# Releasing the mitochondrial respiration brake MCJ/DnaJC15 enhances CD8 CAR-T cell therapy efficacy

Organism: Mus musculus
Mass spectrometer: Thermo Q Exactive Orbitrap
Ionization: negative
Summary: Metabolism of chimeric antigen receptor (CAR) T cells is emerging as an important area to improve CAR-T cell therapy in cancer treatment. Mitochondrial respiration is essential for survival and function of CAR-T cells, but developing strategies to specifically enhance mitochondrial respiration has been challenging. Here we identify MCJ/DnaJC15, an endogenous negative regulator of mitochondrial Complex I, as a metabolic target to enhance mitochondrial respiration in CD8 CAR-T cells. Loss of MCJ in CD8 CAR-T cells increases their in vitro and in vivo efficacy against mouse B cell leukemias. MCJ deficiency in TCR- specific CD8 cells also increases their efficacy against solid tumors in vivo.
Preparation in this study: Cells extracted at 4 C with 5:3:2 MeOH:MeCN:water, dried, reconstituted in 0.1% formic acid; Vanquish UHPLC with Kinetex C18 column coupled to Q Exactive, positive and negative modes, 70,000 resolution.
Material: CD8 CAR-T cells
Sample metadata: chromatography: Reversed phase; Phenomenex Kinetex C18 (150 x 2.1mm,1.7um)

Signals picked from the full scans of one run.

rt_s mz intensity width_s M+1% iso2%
117 291.200 2.0e6 3 19 -
117 309.174 1.7e6 3 16 -
117 564.331 3.7e6 8 33 5
117 241.145 9.6e5 3 17 -
117 587.307 7.7e5 3 28 -
117 478.294 1.9e6 9 27 -
117 253.145 1.2e6 3 14 -
117 579.350 9.3e5 7 - -
117 353.200 1.5e6 3 21 -
117 138.020 1.3e6 3 - -
117 710.389 6.7e5 10 40 -
118 325.184 2.0e7 3 21 5
118 243.160 1.6e6 3 14 -
118 294.183 6.7e5 3 - -
118 578.347 2.9e6 7 - -
118 150.002 2.2e6 3 - -
118 305.216 7.4e5 3 - -
118 222.125 7.3e5 11 - -
118 273.171 6.4e5 6 - -
118 712.404 9.3e5 10 - -
118 698.388 7.8e5 11 36 -
119 601.323 8.3e5 4 40 -
119 281.139 7.2e5 10 - -
119 594.341 6.5e5 7 33 -
119 293.179 4.7e6 3 - -
119 397.227 8.2e5 3 22 -
119 421.227 6.9e5 3 20 -
120 339.200 9.8e6 3 20 7
120 215.165 1.5e6 4 - -
120 337.206 8.5e5 3 - -
120 657.349 7.6e5 3 - -
120 307.195 7.1e5 3 - -
121 309.171 9.4e5 4 - -
121 145.963 1.8e6 31 - -
121 213.150 4.9e6 3 - -
121 436.283 2.5e6 8 - -
121 697.357 1.1e6 3 34 -
121 152.035 1.0e6 4 - -
121 664.420 1.0e6 6 36 -
121 664.347 9.4e5 4 31 -
121 199.134 7.2e5 9 - -
121 177.092 6.9e5 3 - -
121 417.212 6.5e5 3 22 -
121 293.176 1.0e7 3 17 -
121 922.530 1.1e6 13 - -
121 622.336 1.1e6 7 - -
121 257.176 6.7e5 4 - -
121 381.232 6.6e5 2 - -
121 236.105 6.4e5 3 - -
122 321.211 8.6e5 3 21 -
122 608.321 2.3e6 6 34 8
122 387.239 1.5e6 3 22 -
122 343.213 1.1e6 3 23 -
122 668.378 9.5e5 8 - -
122 776.436 7.7e5 12 - -
122 650.368 7.4e5 8 39 -
123 462.299 1.6e6 8 - -
123 694.394 7.7e5 10 - -
123 936.545 1.2e6 15 - -
123 682.394 8.7e5 12 40 -
124 209.118 9.2e5 11 19 -
124 411.239 8.4e5 3 21 -
124 153.092 1.2e6 5 - -
124 429.180 7.8e5 15 - -
124 229.181 6.9e5 6 17 -
125 277.145 3.4e6 4 21 -
125 227.165 8.7e5 4 21 -
125 224.028 7.0e5 4 - -
125 143.108 1.2e6 4 - -
125 239.060 1.3e7 4 7 11
125 223.028 4.5e6 4 5 10
125 240.059 2.0e6 4 8 -
126 467.265 7.6e5 3 - -
126 395.244 2.5e6 3 26 -
126 71.014 1.8e6 24 - -
126 263.165 7.4e5 9 21 -
127 99.009 1.5e6 2 - -
127 229.145 5.0e6 3 13 -
127 297.171 9.6e5 3 19 -
127 554.346 1.2e7 8 - -
127 540.331 8.9e6 9 29 6
127 305.176 6.8e6 4 18 -
127 239.129 2.9e6 3 15 -
127 283.264 2.7e6 26 - -
127 758.498 6.8e5 13 - -
128 325.079 3.5e6 4 - -
128 99.009 1.0e6 2 - -
128 285.207 8.2e5 4 - -
128 555.350 3.4e6 8 - -
128 465.305 1.2e6 2 29 -
128 420.250 9.4e6 3 24 -
128 374.245 4.9e6 3 23 3
128 434.266 3.3e6 3 - -
129 624.352 8.2e5 14 - -
129 243.197 8.1e5 4 - -
130 638.368 1.6e6 12 - -
130 265.144 1.3e6 19 - -
130 726.420 9.6e5 8 36 -
130 435.270 9.2e5 3 12 -
130 437.241 8.2e5 3 30 -
